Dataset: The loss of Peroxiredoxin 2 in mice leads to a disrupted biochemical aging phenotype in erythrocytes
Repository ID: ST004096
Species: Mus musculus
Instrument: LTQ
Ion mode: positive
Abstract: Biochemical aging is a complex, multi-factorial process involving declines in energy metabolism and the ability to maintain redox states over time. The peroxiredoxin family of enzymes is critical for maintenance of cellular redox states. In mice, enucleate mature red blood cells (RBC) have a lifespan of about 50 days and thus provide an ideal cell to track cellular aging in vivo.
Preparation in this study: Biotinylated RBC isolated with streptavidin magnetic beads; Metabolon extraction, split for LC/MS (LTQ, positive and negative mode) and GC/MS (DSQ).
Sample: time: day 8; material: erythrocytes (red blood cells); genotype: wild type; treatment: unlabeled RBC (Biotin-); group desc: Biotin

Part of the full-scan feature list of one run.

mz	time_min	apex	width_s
619.5	6.00	2.2e4	3
776.7	6.00	2.1e4	5
233.3	6.00	1.5e4	4
566.3	6.00	1.2e4	5
903.9	6.00	1.1e4	3
762.5	6.01	6.0e4	4
701.5	6.01	5.9e4	4
837.2	6.01	4.8e4	3
603.6	6.01	3.8e4	2
969.7	6.01	3.8e4	3
791.5	6.01	3.3e4	3
742.5	6.01	2.6e4	2
745.0	6.01	2.4e4	4
636.3	6.01	1.9e4	2
985.2	6.01	1.8e4	3
379.3	6.01	1.4e4	3
554.3	6.01	9.3e3	5
838.5	6.01	5.7e4	3
833.4	6.01	5.6e4	2
819.4	6.01	4.9e4	3
730.3	6.01	4.3e4	3
841.8	6.01	2.9e4	2
542.4	6.01	2.5e4	2
887.4	6.01	2.3e4	2
999.7	6.01	2.3e4	4
673.9	6.01	1.9e4	2
671.1	6.01	1.5e4	2
816.5	6.02	6.3e4	3
876.1	6.02	3.1e4	2
830.9	6.02	3.0e4	5
824.4	6.02	2.9e4	5
504.2	6.02	1.1e4	4
440.2	6.03	5.8e4	4
456.1	6.03	5.0e4	6
468.0	6.03	3.1e4	6
664.4	6.03	2.9e4	4
529.3	6.03	2.4e4	4
564.4	6.03	1.3e4	4
505.5	6.03	2.5e4	3
770.4	6.03	1.5e4	4
494.3	6.03	1.4e4	6
835.4	6.04	7.1e4	5
517.2	6.04	2.5e4	6
434.2	6.04	1.7e4	5
519.8	6.04	1.3e4	4
855.7	6.04	1.1e4	2
537.2	6.04	1.1e4	3
643.5	6.04	8.4e3	2
364.5	6.05	5.4e4	3
528.4	6.05	2.9e4	12
133.1	6.05	2.6e4	4
301.4	6.05	2.0e4	6
846.5	6.05	1.6e4	4
728.6	6.05	1.5e4	3
343.1	6.05	1.4e4	4
923.5	6.05	1.3e4	3
551.0	6.05	8.2e3	3
798.4	6.05	2.3e4	10
336.5	6.05	1.9e4	5
660.2	6.05	1.5e4	2
737.8	6.05	1.1e4	3
894.5	6.05	9.4e3	2
323.7	6.06	4.2e4	5
368.5	6.06	2.6e4	5
983.5	6.06	1.8e4	3
579.4	6.06	1.6e4	3
490.5	6.06	1.6e4	5
179.4	6.06	1.5e4	2
701.8	6.06	1.4e4	2
379.3	6.06	1.2e4	2
345.0	6.06	1.2e4	5
688.2	6.06	8.7e3	3
796.4	6.07	3.1e4	5
546.4	6.07	1.1e4	5
867.4	6.07	9.7e3	4
388.2	6.07	9.3e3	3
476.4	6.07	8.3e3	2
105.1	6.07	8.0e3	3
544.3	6.07	7.9e3	3
720.4	6.08	6.8e4	4
160.3	6.08	3.5e4	3
367.3	6.08	3.5e4	6
719.7	6.08	1.6e4	2
526.5	6.08	1.6e4	4
661.8	6.08	1.6e4	7
679.9	6.08	1.5e4	3
376.2	6.08	1.4e4	10
795.4	6.08	1.4e4	2
348.3	6.08	1.2e4	2
137.2	6.08	9.8e3	3
131.2	6.08	8.5e3	3
836.4	6.08	4.9e4	7
130.2	6.08	3.6e4	7
848.3	6.08	3.3e4	3
791.7	6.08	3.0e4	3
256.3	6.08	2.0e4	3
861.7	6.08	2.0e4	4
765.6	6.08	1.6e4	6
663.5	6.08	1.4e4	3
673.4	6.08	1.1e4	5
769.3	6.08	1.1e4	2
260.2	6.08	1.1e4	5
276.2	6.08	1.1e4	9
746.3	6.08	1.1e4	4
569.3	6.08	9.7e3	6
752.6	6.08	9.6e3	4
200.1	6.09	5.5e4	5
652.2	6.09	3.3e4	4
449.9	6.09	2.7e4	5
852.3	6.09	2.4e4	2
853.3	6.09	2.2e4	3
436.5	6.09	1.7e4	2
437.3	6.09	1.7e4	3
674.4	6.09	1.3e4	11
573.4	6.09	1.2e4	3
132.3	6.09	1.1e4	7
908.4	6.09	1.1e4	4
141.2	6.09	7.7e3	6
824.7	6.10	6.3e4	3
825.9	6.10	5.8e4	4
392.1	6.10	5.2e4	16
468.0	6.10	4.5e4	3
803.6	6.10	3.9e4	2
843.4	6.10	3.6e4	4
424.5	6.10	2.7e4	2
725.7	6.10	2.1e4	2
245.2	6.10	2.0e4	3
703.2	6.10	1.8e4	4
477.7	6.10	1.8e4	3
508.2	6.10	1.8e4	3
310.2	6.10	1.7e4	6
572.4	6.10	1.5e4	3
892.3	6.10	1.5e4	3
332.1	6.10	1.5e4	3
772.0	6.10	1.4e4	6
711.2	6.10	9.8e3	5
738.3	6.10	6.6e4	4
825.0	6.10	6.4e4	6
431.3	6.10	5.6e4	3
405.3	6.10	3.3e4	7
846.1	6.10	3.0e4	4
845.0	6.10	2.4e4	2
467.4	6.10	2.3e4	4
730.1	6.10	2.2e4	3
578.1	6.10	2.0e4	4
470.2	6.10	1.9e4	15
436.9	6.10	1.7e4	5
285.2	6.10	1.6e4	8
732.5	6.10	1.5e4	2
776.4	6.10	1.5e4	11
315.2	6.10	1.2e4	7
831.5	6.11	4.2e4	6
842.7	6.11	2.9e4	6
498.2	6.11	2.7e4	3
730.4	6.11	2.7e4	3
447.3	6.11	2.4e4	2
740.3	6.11	2.3e4	3
683.5	6.11	2.1e4	6
450.3	6.11	2.0e4	4
838.5	6.11	1.9e4	3
840.6	6.11	1.9e4	6
872.7	6.11	1.6e4	4
275.2	6.11	1.5e4	4
438.2	6.11	1.4e4	4
291.2	6.11	1.4e4	5
463.4	6.11	1.3e4	4
857.1	6.11	1.3e4	5
687.4	6.11	1.3e4	5
158.2	6.11	1.2e4	5
262.2	6.11	1.1e4	6
597.1	6.11	7.6e3	2
328.8	6.12	6.3e4	8
329.9	6.12	5.1e4	18
803.3	6.12	4.0e4	2
129.2	6.12	3.3e4	12
703.7	6.12	3.0e4	3
895.3	6.12	2.8e4	4
239.2	6.12	2.6e4	5
482.3	6.12	1.8e4	6
344.3	6.12	1.7e4	13
886.4	6.12	1.7e4	4
319.6	6.12	1.6e4	4
389.3	6.12	1.6e4	4
587.2	6.12	1.5e4	6
648.3	6.12	1.2e4	4
571.3	6.12	1.2e4	2
619.4	6.12	9.0e3	3
779.7	6.12	8.9e3	3
399.2	6.12	5.1e4	3
681.5	6.12	4.3e4	3
659.5	6.12	3.5e4	3
792.5	6.12	3.3e4	6
898.5	6.12	3.2e4	6
490.2	6.12	3.1e4	5
850.2	6.12	2.6e4	6
381.3	6.12	2.3e4	7
646.5	6.12	2.1e4	3
894.3	6.12	2.1e4	2
336.1	6.12	1.8e4	3
481.4	6.12	1.7e4	5
317.1	6.12	1.4e4	5
506.4	6.12	1.4e4	4
901.4	6.12	1.2e4	4
624.3	6.12	1.0e4	4
548.4	6.12	9.9e3	5
787.8	6.13	6.5e4	6
164.1	6.13	5.4e4	8
326.7	6.13	5.2e4	4
896.2	6.13	3.6e4	5
332.6	6.13	3.2e4	13
388.3	6.13	2.8e4	4
439.3	6.13	2.4e4	5
538.3	6.13	2.3e4	7
282.7	6.13	1.9e4	4
897.7	6.13	1.7e4	3
373.3	6.13	1.6e4	6
540.1	6.13	1.6e4	2
318.1	6.13	1.5e4	4
238.2	6.13	1.3e4	7
876.7	6.13	1.3e4	2
695.0	6.13	1.2e4	3
250.3	6.13	7.4e3	4
428.1	6.14	3.5e4	5
638.1	6.14	3.1e4	4
232.2	6.14	2.3e4	6
449.4	6.14	2.1e4	8
872.2	6.14	2.0e4	5
865.4	6.14	1.6e4	3
855.7	6.14	1.6e4	2
536.2	6.14	1.4e4	11
914.3	6.14	1.1e4	3
143.2	6.14	1.1e4	6
534.2	6.14	1.1e4	7
637.5	6.14	6.7e4	2
330.8	6.14	5.6e4	9
774.3	6.14	4.6e4	6
360.3	6.14	4.5e4	16
897.3	6.14	3.7e4	4
496.1	6.14	2.9e4	4
610.1	6.14	1.9e4	4
511.2	6.14	1.6e4	4
692.9	6.14	1.0e4	4
471.3	6.14	9.9e3	3
800.4	6.15	3.6e4	8
616.1	6.15	3.1e4	2
585.9	6.15	3.1e4	8
489.4	6.15	2.8e4	4
878.3	6.15	2.2e4	3
841.3	6.15	2.1e4	15
710.5	6.15	2.0e4	6
343.1	6.15	1.9e4	4
335.0	6.15	1.7e4	4
320.0	6.15	1.6e4	2
321.2	6.15	1.6e4	9
684.2	6.15	1.6e4	4
523.1	6.15	1.4e4	2
371.4	6.15	1.3e4	4
716.2	6.15	1.3e4	4
844.4	6.15	1.3e4	2
736.7	6.15	9.3e3	2
790.5	6.16	6.0e4	7
304.1	6.16	4.8e4	6
425.4	6.16	4.4e4	2
746.5	6.16	4.3e4	5
899.4	6.16	2.5e4	4
700.6	6.16	2.4e4	2
429.1	6.16	2.2e4	6
866.4	6.16	1.9e4	6
499.3	6.16	1.9e4	7
799.6	6.16	1.8e4	4
225.1	6.16	1.8e4	3
644.3	6.16	1.8e4	6
775.3	6.16	1.7e4	8
649.2	6.16	1.7e4	8
575.8	6.16	1.5e4	5
350.3	6.16	1.4e4	4
302.5	6.16	6.8e4	9
593.5	6.16	6.6e4	2
307.0	6.16	6.5e4	14
426.3	6.16	5.7e4	3
404.9	6.16	5.4e4	2
615.4	6.16	4.7e4	3
313.2	6.16	3.5e4	7
836.1	6.16	3.3e4	5
437.7	6.16	2.8e4	3
542.4	6.16	2.6e4	2
415.4	6.16	2.4e4	8
296.1	6.16	2.4e4	18
510.0	6.16	2.4e4	4
585.1	6.16	2.4e4	4
334.6	6.16	2.3e4	8
876.4	6.16	2.2e4	1
567.6	6.16	2.2e4	2
508.2	6.16	1.9e4	4
741.4	6.16	1.8e4	3
569.7	6.16	1.8e4	4
472.3	6.16	1.7e4	6
190.2	6.16	1.6e4	9
859.5	6.16	1.5e4	5
310.0	6.16	1.4e4	3
595.8	6.16	1.4e4	6
761.1	6.16	1.3e4	2
620.5	6.16	9.8e3	5
722.0	6.17	3.0e4	6
400.5	6.17	2.6e4	3
608.1	6.17	2.5e4	6
218.4	6.17	2.5e4	3
380.3	6.17	1.9e4	4
464.2	6.17	1.8e4	10
236.1	6.17	1.8e4	7
856.6	6.17	1.6e4	3
458.3	6.17	1.6e4	6
705.7	6.17	1.5e4	3
277.1	6.17	1.5e4	9
564.8	6.17	1.4e4	3
627.6	6.17	1.3e4	3
794.7	6.17	8.6e3	3
572.1	6.18	5.3e4	2
571.3	6.18	5.0e4	2
362.1	6.18	4.0e4	4
540.4	6.18	3.7e4	5
509.5	6.18	3.3e4	4
406.5	6.18	3.1e4	11
222.2	6.18	2.9e4	9
191.1	6.18	2.9e4	14
328.1	6.18	2.8e4	10
826.6	6.18	2.7e4	2
584.2	6.18	2.5e4	6
529.3	6.18	2.4e4	10
308.2	6.18	2.4e4	9
450.8	6.18	2.2e4	4
512.2	6.18	1.9e4	7
554.0	6.18	1.8e4	3
261.1	6.18	1.7e4	4
366.4	6.18	1.6e4	7
341.2	6.18	1.6e4	4
903.9	6.18	1.4e4	2
921.5	6.18	1.3e4	3
527.3	6.18	5.1e4	6
549.4	6.18	3.9e4	2
294.1	6.18	2.5e4	20
346.2	6.18	2.5e4	8
604.5	6.18	2.1e4	3
548.2	6.18	2.1e4	2
869.3	6.18	1.8e4	7
889.2	6.18	1.7e4	3
574.8	6.18	1.6e4	2
729.9	6.18	1.6e4	4
378.3	6.18	1.5e4	10
530.2	6.18	1.4e4	4
823.4	6.18	1.3e4	4
702.2	6.18	1.3e4	8
646.2	6.18	1.0e4	5
407.4	6.19	6.7e4	10
611.0	6.19	3.0e4	3
340.5	6.19	2.9e4	8
339.4	6.19	2.8e4	4
689.5	6.19	2.5e4	4
818.2	6.19	2.4e4	3
840.4	6.19	2.3e4	6
311.0	6.19	2.1e4	5
551.7	6.19	2.0e4	3
100.2	6.19	1.9e4	36
386.4	6.19	1.9e4	9
893.5	6.19	1.7e4	5
873.7	6.19	1.6e4	5
654.2	6.19	1.6e4	4
452.4	6.19	1.6e4	6
524.2	6.19	1.6e4	8
892.4	6.19	1.3e4	7
379.3	6.19	1.3e4	10
556.4	6.19	1.2e4	4
304.8	6.19	4.6e4	5
756.4	6.19	3.6e4	6
414.2	6.19	3.2e4	10
854.4	6.19	3.0e4	3
510.4	6.19	2.7e4	4
336.4	6.19	2.6e4	4
345.1	6.19	2.3e4	8
337.3	6.19	2.1e4	3
690.4	6.19	1.8e4	5
519.2	6.19	1.8e4	2
714.3	6.19	1.8e4	4
894.6	6.19	1.7e4	7
388.2	6.19	1.7e4	14
896.5	6.19	1.7e4	6
480.3	6.19	1.5e4	12
849.0	6.19	1.3e4	5
918.9	6.19	1.3e4	3
871.5	6.19	1.3e4	4
302.1	6.20	4.8e4	9
505.6	6.20	4.6e4	3
436.5	6.20	4.5e4	4
750.3	6.20	3.4e4	5
320.7	6.20	2.7e4	3
497.2	6.20	2.6e4	5
189.0	6.20	2.4e4	17
495.3	6.20	2.1e4	2
868.5	6.20	2.1e4	4
669.9	6.20	1.7e4	3
